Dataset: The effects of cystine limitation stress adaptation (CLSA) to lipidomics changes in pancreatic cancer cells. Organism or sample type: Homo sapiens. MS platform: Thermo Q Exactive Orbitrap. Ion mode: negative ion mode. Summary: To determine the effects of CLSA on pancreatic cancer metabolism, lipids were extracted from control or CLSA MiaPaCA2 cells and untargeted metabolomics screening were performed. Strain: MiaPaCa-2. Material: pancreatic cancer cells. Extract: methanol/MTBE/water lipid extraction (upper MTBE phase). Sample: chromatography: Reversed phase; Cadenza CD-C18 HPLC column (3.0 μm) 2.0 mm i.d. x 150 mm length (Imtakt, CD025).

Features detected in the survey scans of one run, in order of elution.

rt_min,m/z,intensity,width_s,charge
13.49,378.1407,2.6e5,19,-
13.49,431.1936,2.4e5,24,-
13.49,454.1934,2.1e5,24,-
13.49,301.0933,2.1e5,22,-
13.49,465.2347,2.0e5,19,-
13.49,334.1149,1.9e5,19,-
13.49,264.9345,1.9e5,19,-
13.49,241.0723,1.9e5,14,-
13.49,323.2961,1.7e5,16,-
13.49,466.1939,1.7e5,16,-
13.49,285.0982,1.6e5,24,-
13.49,410.1676,1.6e5,14,-
13.49,233.1035,1.6e5,39,-
13.49,464.1780,1.6e5,14,-
13.49,271.0825,1.6e5,16,-
13.49,231.0515,1.6e5,17,-
13.49,174.0497,1.5e5,17,-
13.49,364.1254,1.5e5,14,-
13.49,482.1889,1.5e5,16,-
13.49,496.2043,1.5e5,22,-
13.49,451.1826,1.4e5,11,-
13.49,352.1255,1.4e5,14,-
13.49,197.9639,1.4e5,76,-
13.49,445.2087,1.4e5,24,-
13.49,394.9766,1.3e5,24,-
13.49,377.1825,1.3e5,38,-
13.49,508.2041,1.3e5,16,-
13.49,241.0334,1.3e5,14,-
13.49,492.2093,1.3e5,24,-
13.49,440.1779,1.3e5,19,-
13.49,290.1329,1.3e5,16,-
13.49,489.2346,1.2e5,32,-
13.49,461.2397,1.2e5,33,-
13.49,422.1672,1.1e5,19,-
13.49,417.2135,1.1e5,19,-
13.49,431.2293,1.1e5,27,-
13.49,565.2517,1.1e5,21,-
13.49,423.3273,1.1e5,21,-
13.49,405.2134,1.1e5,19,-
13.49,561.2567,1.1e5,24,-
13.49,349.0132,1.1e5,14,-
13.49,365.1822,1.0e5,21,-
13.49,247.1190,1.0e5,51,-
13.49,320.0992,9.9e4,16,-
13.49,438.1624,9.4e4,20,-
13.49,338.1099,7.2e4,21,-
13.49,371.3173,7.0e4,16,-
13.49,211.0618,5.8e4,28,-
13.49,294.9537,5.6e4,28,-
13.49,457.2083,5.5e4,46,-
13.49,468.1730,5.4e4,29,-
13.49,271.1553,5.3e4,27,-
13.49,307.0957,5.1e4,19,-
13.49,165.0565,4.8e4,35,-
13.54,207.9319,4.9e5,27,-
13.54,189.9324,4.1e5,22,-
13.54,436.1819,2.9e5,14,-
13.54,392.1563,2.7e5,14,-
13.54,396.1518,2.7e5,12,-
13.54,245.0669,2.7e5,14,-
13.54,217.0722,2.6e5,19,-
13.54,220.9686,2.5e5,14,-
13.54,199.0619,2.3e5,22,-
13.54,526.2143,2.1e5,16,-
13.54,473.2832,2.1e5,12,-
13.54,189.0412,1.9e5,16,-
13.54,394.1361,1.5e5,16,-
13.54,159.0308,1.2e5,19,-
13.54,470.1888,9.6e4,19,-
13.54,355.1406,7.4e4,21,-
13.54,313.1664,6.6e4,32,-
13.54,449.0243,6.3e4,27,-
13.54,219.1032,6.0e4,110,-
13.54,322.1148,5.9e4,16,-
13.54,159.0083,5.5e4,40,-
13.60,380.1564,2.1e5,16,-
13.60,450.1986,1.5e5,14,-
13.60,425.1592,1.5e5,22,-
13.60,323.0909,1.5e5,22,-
13.60,450.1623,1.3e5,24,-
13.60,269.1031,1.1e5,33,-
13.60,494.2258,1.1e5,27,-
13.60,498.2193,1.1e5,16,-
13.60,420.1520,1.1e5,27,-
13.60,319.0393,9.9e4,22,-
13.60,436.1469,9.3e4,20,-
13.60,406.1362,6.5e4,19,-
13.60,554.2477,5.7e4,29,-
13.60,258.0232,5.1e4,75,-
13.65,289.1659,8.0e4,47,-
13.65,579.2672,7.0e4,29,-
13.65,371.1350,6.2e4,20,-
13.65,349.1146,6.1e4,41,-
13.65,313.2387,5.9e4,40,-
13.65,248.0860,5.6e4,33,-
13.69,383.3173,2.4e5,17,-
13.69,156.9819,7.8e4,28,-
13.69,281.0257,7.5e4,45,-
13.69,499.4371,6.8e4,44,-
13.69,819.5631,6.8e4,10,-
13.69,746.5015,4.9e4,14,-
13.74,861.5763,7.0e4,16,-
13.74,212.9799,5.0e4,17,-
13.74,468.8973,4.9e4,28,-
13.74,835.5579,4.9e4,19,-
13.78,860.5723,7.4e4,29,-
13.78,241.1814,5.5e4,21,-
13.78,277.1448,5.2e4,19,-
13.81,333.9386,9.6e4,153,-
13.84,457.3541,8.8e4,9,-
13.84,183.1034,5.5e4,67,-
13.84,405.1405,4.9e4,26,-
13.84,381.1776,4.8e4,58,-
13.89,182.9892,5.0e4,25,-
13.92,575.2724,7.3e4,42,-
13.92,551.2710,6.7e4,19,-
13.97,650.4430,1.7e5,12,-
13.97,400.9100,7.3e4,105,-
13.97,511.2399,5.2e4,31,-
13.97,551.2343,5.2e4,76,-
13.97,353.0246,4.8e4,42,-
14.01,858.5576,1.4e5,7,-
14.01,469.0300,7.3e4,48,-
14.01,621.2795,6.0e4,53,-
14.01,304.1123,5.2e4,15,-
14.05,884.5721,7.3e4,19,-
14.05,545.2230,6.1e4,53,-
14.05,306.9196,5.9e4,28,-
14.05,792.5453,5.3e4,15,-
14.05,211.0619,4.9e4,16,-
14.08,806.5244,4.3e5,11,1
14.08,579.3035,4.9e4,51,-
14.08,151.0886,4.8e4,27,-
14.12,515.2129,5.8e4,25,-
14.12,271.0013,5.2e4,61,-
14.12,649.3100,5.0e4,81,-
14.15,192.9296,7.9e4,39,-
14.19,144.9244,2.9e5,117,-
14.19,376.1704,7.1e4,50,-
14.19,387.1292,6.6e4,83,-
14.19,243.1969,6.1e4,48,-
14.19,218.9892,5.3e4,35,-
14.19,154.9971,4.9e4,36,-
14.19,433.0121,4.8e4,17,-
14.24,766.5298,3.1e5,11,-
14.24,806.5618,2.3e5,11,-
14.24,459.1494,1.1e5,75,-
14.24,150.0028,8.7e4,48,-
14.24,165.0202,8.2e4,16,-
14.24,380.1566,6.8e4,41,-
14.24,603.2669,6.4e4,20,-
14.24,195.0670,5.8e4,33,-
14.24,401.9261,5.7e4,37,-
14.24,457.1710,5.4e4,107,-
14.24,371.1350,5.3e4,31,-
14.24,264.9917,4.8e4,62,-
14.30,836.5732,3.4e5,21,1
14.30,506.3621,3.2e5,12,-
14.30,212.9998,8.2e4,46,-
14.30,575.2357,5.4e4,36,-
14.34,691.5082,2.3e5,11,-
14.34,862.5879,2.1e5,17,1
14.34,472.8829,7.4e4,87,-
14.34,362.1546,7.3e4,145,-
14.34,520.9105,7.2e4,68,-
14.34,451.0394,6.3e4,85,-
14.34,269.1759,6.0e4,41,-
14.34,341.1243,5.3e4,74,-
14.34,365.0248,5.1e4,41,-
14.34,341.1611,5.1e4,27,-
14.34,419.2294,5.1e4,43,-
14.34,417.1398,4.8e4,46,-
14.39,369.3018,2.0e5,19,-
14.39,792.5457,1.6e5,11,-
14.39,339.3273,1.2e5,26,-
14.39,166.0518,7.6e4,74,-
14.39,194.0830,7.1e4,50,-
14.39,385.3331,6.6e4,14,-
14.39,623.2952,5.7e4,44,-
14.39,501.0364,5.6e4,49,-
14.45,261.1345,9.2e4,108,-
14.45,443.1547,8.3e4,58,-
14.45,468.8975,5.9e4,24,-
14.45,496.2041,5.9e4,42,-
14.45,383.0153,5.5e4,65,-
14.45,153.0567,5.4e4,33,-
14.45,327.2546,5.2e4,30,-
14.45,315.1818,5.1e4,42,-
14.45,315.0086,5.0e4,25,-
14.48,612.4512,2.0e5,11,-
14.48,230.9866,1.3e5,26,-
14.48,435.2244,1.1e5,11,-
14.48,766.5443,1.0e5,14,-
14.48,385.1124,8.1e4,79,-
14.48,303.0079,6.8e4,26,-
14.48,563.2358,6.6e4,45,-
14.48,285.2074,6.5e4,31,-
14.48,399.1665,6.5e4,20,-
14.48,365.1463,6.4e4,31,-
14.48,358.9954,6.3e4,41,-
